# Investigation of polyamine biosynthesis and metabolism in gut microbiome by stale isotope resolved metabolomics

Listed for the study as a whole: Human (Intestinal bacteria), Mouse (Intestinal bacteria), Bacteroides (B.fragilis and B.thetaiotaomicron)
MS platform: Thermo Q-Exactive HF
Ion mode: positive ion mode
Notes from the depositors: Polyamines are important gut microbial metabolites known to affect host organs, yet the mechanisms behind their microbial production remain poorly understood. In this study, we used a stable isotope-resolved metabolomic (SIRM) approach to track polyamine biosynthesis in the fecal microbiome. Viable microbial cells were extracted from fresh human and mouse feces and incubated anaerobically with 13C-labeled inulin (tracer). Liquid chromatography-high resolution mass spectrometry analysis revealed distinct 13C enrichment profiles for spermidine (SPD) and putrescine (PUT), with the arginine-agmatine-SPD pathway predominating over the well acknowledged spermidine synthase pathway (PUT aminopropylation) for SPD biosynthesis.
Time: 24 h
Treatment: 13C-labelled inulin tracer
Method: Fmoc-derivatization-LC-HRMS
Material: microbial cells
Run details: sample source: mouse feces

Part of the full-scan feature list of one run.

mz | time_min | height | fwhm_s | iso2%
111.1170 | 21.43 | 7.2e5 | 5 | -
300.0603 | 21.43 | 7.1e5 | 5 | -
299.0786 | 21.43 | 6.8e5 | 5 | -
184.9852 | 21.43 | 6.3e5 | 15 | -
225.0426 | 21.43 | 6.0e5 | 5 | -
108.5177 | 21.43 | 5.8e5 | 4 | -
80.0500 | 21.43 | 5.6e5 | 5 | -
301.0579 | 21.43 | 5.4e5 | 5 | -
373.0970 | 21.43 | 5.4e5 | 5 | -
391.2836 | 21.43 | 5.3e5 | 5 | -
146.9612 | 21.43 | 5.1e5 | 4 | -
115.9642 | 21.46 | 1.9e6 | 5 | -
116.9720 | 21.46 | 1.1e6 | 4 | -
117.9596 | 21.46 | 8.1e5 | 4 | -
140.9510 | 21.46 | 8.9e5 | 5 | -
136.0213 | 21.51 | 1.2e6 | 2 | -
140.9509 | 21.54 | 8.2e5 | 4 | -
135.1166 | 21.54 | 2.6e6 | 9 | -
137.1322 | 21.54 | 1.2e6 | 7 | -
131.1623 | 21.54 | 1.0e6 | 2 | -
372.1003 | 21.54 | 8.4e5 | 8 | -
391.2834 | 21.54 | 6.1e5 | 8 | -
373.0967 | 21.54 | 5.1e5 | 8 | -
130.9662 | 21.55 | 1.0e6 | 12 | -
150.0264 | 21.55 | 6.7e5 | 9 | -
99.5124 | 21.57 | 1.4e6 | 9 | -
143.9587 | 21.57 | 1.0e6 | 15 | -
101.0963 | 21.58 | 2.1e6 | 5 | -
114.0914 | 21.58 | 1.9e6 | 9 | -
121.1011 | 21.58 | 1.8e6 | 9 | -
129.1273 | 21.58 | 1.3e6 | 8 | -
85.0652 | 21.58 | 1.2e6 | 6 | -
131.1621 | 21.58 | 9.1e5 | 5 | -
299.0784 | 21.58 | 8.2e5 | 8 | -
127.1117 | 21.58 | 7.2e5 | 4 | -
225.0424 | 21.58 | 6.8e5 | 8 | -
146.9611 | 21.58 | 6.1e5 | 4 | -
136.0213 | 21.59 | 1.3e6 | 2 | -
107.0856 | 21.59 | 1.2e6 | 6 | -
93.0702 | 21.59 | 9.7e5 | 3 | -
105.0530 | 21.59 | 7.4e5 | 9 | -
95.0858 | 21.59 | 6.9e5 | 6 | -
281.0501 | 21.61 | 3.1e6 | 2 | -
106.9921 | 21.61 | 1.5e6 | 2 | -
130.9662 | 21.61 | 1.0e6 | 3 | -
140.9510 | 21.62 | 8.7e5 | 3 | -
141.9585 | 21.62 | 5.2e5 | 15 | -
153.1271 | 21.62 | 3.1e6 | 8 | -
371.1005 | 21.62 | 2.9e6 | 8 | -
171.1488 | 21.62 | 1.8e6 | 8 | -
224.0625 | 21.62 | 1.2e6 | 8 | -
298.0808 | 21.62 | 1.1e6 | 8 | -
109.1012 | 21.62 | 5.5e5 | 9 | -
271.2626 | 21.62 | 5.5e5 | 8 | -
121.0648 | 21.62 | 5.2e5 | 9 | -
115.9642 | 21.68 | 3.5e6 | 3 | -
131.1622 | 21.68 | 2.1e6 | 3 | -
106.9922 | 21.68 | 1.6e6 | 4 | -
137.1323 | 21.68 | 1.5e6 | 3 | -
117.9596 | 21.68 | 1.4e6 | 3 | -
140.9510 | 21.68 | 1.4e6 | 4 | -
143.9588 | 21.68 | 1.1e6 | 3 | -
120.0237 | 21.68 | 8.3e5 | 3 | -
114.9564 | 21.68 | 7.6e5 | 3 | -
148.9768 | 21.68 | 6.9e5 | 5 | -
184.9854 | 21.68 | 6.6e5 | 3 | -
138.9798 | 21.68 | 5.6e5 | 3 | -
118.0863 | 21.68 | 5.5e5 | 3 | -
112.9669 | 21.68 | 5.0e5 | 3 | -
145.9542 | 21.68 | 5.0e5 | 3 | -
282.0496 | 21.70 | 6.0e5 | 5 | -
143.1429 | 21.72 | 1.3e6 | 5 | -
300.0602 | 21.72 | 1.3e6 | 3 | -
159.9689 | 21.72 | 1.2e6 | 2 | -
93.0702 | 21.72 | 1.2e6 | 3 | -
225.0600 | 21.72 | 1.1e6 | 5 | -
95.0859 | 21.72 | 1.0e6 | 2 | -
159.0650 | 21.72 | 7.8e5 | 5 | -
121.0648 | 21.72 | 6.6e5 | 5 | -
123.0441 | 21.72 | 6.5e5 | 5 | -
113.9638 | 21.72 | 2.6e6 | 6 | -
130.9663 | 21.72 | 1.7e6 | 5 | -
298.0809 | 21.72 | 1.4e6 | 5 | -
372.1005 | 21.72 | 1.1e6 | 5 | -
176.9716 | 21.72 | 8.3e5 | 2 | -
301.0578 | 21.72 | 8.0e5 | 3 | -
373.0968 | 21.72 | 7.7e5 | 5 | -
176.0132 | 21.72 | 6.7e5 | 4 | -
146.9611 | 21.72 | 6.7e5 | 5 | -
133.1010 | 21.72 | 5.8e5 | 5 | -
149.9773 | 21.72 | 5.8e5 | 5 | -
99.5125 | 21.73 | 1.5e6 | 3 | -
281.0504 | 21.74 | 3.2e6 | 5 | -
101.0964 | 21.75 | 2.7e6 | 3 | -
85.0653 | 21.75 | 1.6e6 | 3 | -
87.0809 | 21.75 | 1.5e6 | 3 | -
91.0546 | 21.75 | 6.3e5 | 3 | -
102.0633 | 21.75 | 5.9e5 | 3 | -
75.0447 | 21.75 | 5.0e5 | 3 | -
79.0548 | 21.75 | 3.5e6 | 2 | -
